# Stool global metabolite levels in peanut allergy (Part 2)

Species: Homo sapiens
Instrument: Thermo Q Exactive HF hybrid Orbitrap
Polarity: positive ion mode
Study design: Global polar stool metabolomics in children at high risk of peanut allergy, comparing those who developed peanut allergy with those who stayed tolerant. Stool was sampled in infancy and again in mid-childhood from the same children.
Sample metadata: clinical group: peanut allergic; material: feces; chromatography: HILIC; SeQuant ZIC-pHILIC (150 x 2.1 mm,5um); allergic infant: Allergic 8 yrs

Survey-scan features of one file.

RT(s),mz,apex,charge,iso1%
194,276.159,1.0e5,-,-
196,441.200,3.4e5,1,29
196,783.578,2.1e5,1,64
196,120.081,2.0e5,-,-
196,317.209,1.6e5,-,-
196,256.191,1.6e5,-,-
196,409.294,1.2e5,-,-
196,442.319,1.2e5,-,-
196,505.351,1.1e5,-,-
196,444.330,9.8e4,-,-
198,422.310,4.4e5,-,-
198,331.247,2.7e5,-,-
198,195.138,2.4e5,-,-
198,333.265,2.0e5,-,-
198,374.289,1.6e5,-,-
198,415.225,1.6e5,-,-
198,215.096,1.6e5,-,-
198,217.101,1.5e5,-,-
198,279.178,1.4e5,-,-
198,253.180,1.2e5,-,-
198,328.232,1.2e5,-,-
198,335.196,1.1e5,-,-
198,422.287,1.0e5,-,-
198,619.345,1.0e5,-,-
198,370.259,9.9e4,-,-
198,225.149,9.8e4,-,-
200,175.090,6.7e5,-,-
200,300.343,5.9e5,-,-
200,346.260,4.7e5,1,26
200,303.169,4.3e5,1,17
200,800.604,4.2e5,1,49
200,86.097,3.0e5,-,-
200,232.097,2.8e5,-,-
200,484.366,2.8e5,1,31
200,331.249,2.3e5,-,-
200,333.181,2.2e5,-,-
200,321.146,2.1e5,-,-
200,324.084,2.0e5,-,-
200,244.191,2.0e5,-,-
200,305.151,1.9e5,-,-
200,520.336,1.9e5,-,-
200,377.228,1.8e5,-,-
200,392.318,1.7e5,-,-
200,166.087,1.7e5,-,-
200,479.334,1.7e5,-,-
200,247.165,1.6e5,-,-
200,272.128,1.6e5,-,-
200,514.374,1.6e5,-,-
200,376.292,1.5e5,-,-
200,299.138,1.4e5,-,-
200,442.204,1.4e5,-,-
200,466.350,1.4e5,-,-
200,422.292,1.3e5,-,-
200,671.461,1.3e5,-,-
200,360.236,1.2e5,-,-
200,345.059,1.2e5,-,-
200,196.145,1.2e5,-,-
200,564.357,1.1e5,-,-
200,303.190,1.1e5,-,-
200,234.116,1.1e5,-,-
202,468.370,4.4e5,1,23
202,217.155,4.2e5,-,-
202,598.371,4.1e5,1,19
202,802.619,3.9e5,1,64
202,243.170,3.8e5,-,-
202,432.278,3.8e5,-,-
202,346.257,3.7e5,1,33
202,397.211,3.6e5,1,32
202,303.171,3.5e5,1,21
202,146.118,3.0e5,-,-
202,305.154,1.9e5,-,-
202,303.133,1.9e5,-,-
202,497.345,1.8e5,1,39
202,476.305,1.7e5,-,-
202,273.180,1.7e5,-,-
202,184.134,1.6e5,-,-
202,319.130,1.5e5,-,-
202,324.082,1.5e5,-,-
202,280.154,1.4e5,-,-
202,339.267,1.3e5,-,-
202,450.319,1.2e5,-,-
202,358.243,1.1e5,-,-
202,427.303,1.1e5,-,-
202,299.140,1.0e5,-,-
202,436.220,1.0e5,-,-
204,375.290,5.4e5,1,38
204,277.158,4.9e5,-,-
204,388.252,4.5e5,-,-
204,319.128,2.9e5,-,-
204,432.283,2.5e5,-,-
204,392.314,1.8e5,-,-
204,273.182,1.7e5,-,-
204,282.073,1.7e5,-,-
204,345.062,1.4e5,-,-
204,416.246,1.4e5,-,-
204,469.369,1.3e5,-,-
204,354.286,1.3e5,-,-
204,451.306,1.2e5,-,-
204,617.333,1.1e5,-,-
204,210.170,1.1e5,-,-
204,469.318,1.1e5,-,-
204,482.345,1.0e5,-,-
204,615.314,9.8e4,-,-
206,388.255,6.5e5,-,-
206,333.145,6.3e5,-,-
206,274.143,4.3e5,-,-
206,179.064,4.0e5,-,-
206,431.216,3.7e5,-,-
206,637.480,3.2e5,1,41
206,330.237,3.1e5,-,-
206,469.291,2.2e5,-,-
206,201.124,2.1e5,-,-
206,470.383,2.0e5,-,-
206,259.165,1.8e5,-,-
206,484.361,1.8e5,-,-
206,301.118,1.6e5,-,-
206,164.074,1.5e5,-,-
206,233.149,1.5e5,-,-
206,193.144,1.4e5,-,-
206,486.342,1.2e5,-,-
206,297.170,1.0e5,-,-
206,343.165,1.0e5,-,-
208,180.102,5.3e5,-,-
208,203.139,3.9e5,-,-
208,431.220,2.7e5,-,-
208,257.174,2.1e5,-,-
208,228.123,2.0e5,-,-
208,253.118,1.6e5,-,-
208,249.148,1.3e5,-,-
209,337.175,4.4e5,1,28
209,316.223,3.5e5,-,-
209,251.165,3.2e5,-,-
209,408.282,3.0e5,-,-
209,401.205,2.6e5,-,-
209,401.209,2.3e5,-,-
209,269.174,2.1e5,-,-
209,166.050,2.0e5,-,-
209,363.211,1.9e5,-,-
209,293.186,1.5e5,-,-
209,285.181,1.4e5,-,-
209,272.186,1.4e5,-,-
209,318.180,1.4e5,-,-
209,167.107,1.3e5,-,-
209,342.238,1.2e5,-,-
209,209.081,1.1e5,-,-
209,416.300,1.1e5,-,-
209,200.128,9.9e4,-,-
211,337.176,6.3e5,1,20
211,425.307,6.1e5,-,-
211,362.255,5.0e5,1,16
211,304.212,4.9e5,-,-
211,321.182,4.7e5,1,28
211,362.253,4.7e5,1,17
211,321.179,4.2e5,1,31
211,339.193,4.1e5,1,27
211,468.307,3.2e5,1,45
211,309.206,3.1e5,-,-
211,251.163,2.6e5,-,-
211,327.217,2.5e5,-,-
211,157.086,2.5e5,-,-
211,283.174,2.4e5,-,-
211,311.222,2.2e5,-,-
211,335.161,2.1e5,-,-
211,239.139,2.1e5,-,-
211,213.149,2.0e5,-,-
211,336.193,1.9e5,-,-
211,292.211,1.9e5,-,-
211,262.165,1.8e5,-,-
211,443.298,1.8e5,-,-
211,389.267,1.8e5,-,-
211,407.239,1.8e5,-,-
211,183.102,1.8e5,-,-
211,201.112,1.7e5,-,-
211,425.289,1.7e5,-,-
211,443.302,1.6e5,-,-
211,329.231,1.6e5,-,-
211,291.169,1.5e5,-,-
211,452.310,1.5e5,-,-
211,344.242,1.5e5,-,-
211,347.241,1.5e5,-,-
211,291.136,1.4e5,-,-
211,232.154,1.4e5,-,-
211,253.179,1.4e5,-,-
211,237.148,1.4e5,-,-
211,275.185,1.3e5,-,-
211,426.480,1.3e5,-,-
211,386.253,1.3e5,-,-
211,467.297,1.3e5,-,-
211,289.175,1.2e5,-,-
211,372.273,1.2e5,-,-
211,353.248,1.2e5,-,-
211,456.366,1.2e5,-,-
211,388.268,1.1e5,-,-
211,373.257,1.1e5,-,-
211,249.149,1.1e5,-,-
211,266.138,1.1e5,-,-
211,802.592,1.0e5,-,-
211,253.143,9.9e4,-,-
211,371.242,9.9e4,-,-
211,142.123,9.8e4,-,-
